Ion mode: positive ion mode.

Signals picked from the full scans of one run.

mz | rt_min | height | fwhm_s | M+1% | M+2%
115.963 | 13.30 | 3.8e1 | 6 | - | -
158.965 | 13.30 | 2.7e1 | 9 | - | -
101.506 | 13.30 | 1.3e1 | 17 | - | -
337.275 | 13.34 | 4.6e1 | 19 | - | -
457.234 | 13.34 | 1.5e1 | 6 | - | -
125.967 | 13.34 | 1.4e1 | 5 | - | -
241.889 | 13.35 | 2.0e1 | 11 | - | -
165.992 | 13.35 | 1.7e1 | 2 | - | -
313.904 | 13.35 | 1.2e1 | 3 | - | -
243.886 | 13.37 | 3.3e1 | 6 | - | -
154.971 | 13.37 | 1.7e1 | 4 | - | -
142.994 | 13.37 | 1.7e1 | 4 | - | -
182.965 | 13.38 | 3.6e1 | 15 | - | -
417.236 | 13.38 | 1.7e1 | 5 | - | -
366.380 | 13.38 | 1.6e1 | 10 | - | -
137.967 | 13.39 | 1.1e1 | 7 | - | -
156.989 | 13.43 | 1.8e1 | 6 | - | -
154.968 | 13.43 | 1.7e1 | 4 | - | -
101.068 | 13.45 | 1.3e1 | 14 | - | -
125.969 | 13.47 | 1.5e1 | 4 | - | -
149.023 | 13.48 | 1.2e1 | 3 | - | -
100.964 | 13.48 | 1.1e1 | 2 | - | -
223.989 | 13.49 | 1.7e1 | 5 | - | -
101.008 | 13.49 | 1.1e1 | 7 | - | -
243.889 | 13.50 | 3.2e1 | 6 | - | -
417.240 | 13.50 | 1.3e1 | 5 | - | -
182.968 | 13.51 | 2.9e1 | 13 | - | -
113.963 | 13.51 | 1.9e1 | 5 | - | -
241.889 | 13.52 | 2.4e1 | 9 | - | -
473.264 | 13.53 | 3.6e1 | 8 | - | -
115.964 | 13.53 | 2.5e1 | 7 | - | -
509.280 | 13.54 | 2.6e1 | 5 | - | -
158.966 | 13.55 | 2.2e1 | 8 | - | -
531.265 | 13.55 | 2.1e1 | 9 | - | -
284.919 | 13.55 | 1.3e1 | 5 | - | -
537.188 | 13.56 | 3.0e1 | 4 | - | -
290.609 | 13.57 | 4.1e1 | 10 | - | -
491.269 | 13.57 | 3.6e1 | 8 | 36 | -
448.253 | 13.57 | 2.6e1 | 7 | - | -
270.095 | 13.58 | 4.8e1 | 4 | - | -
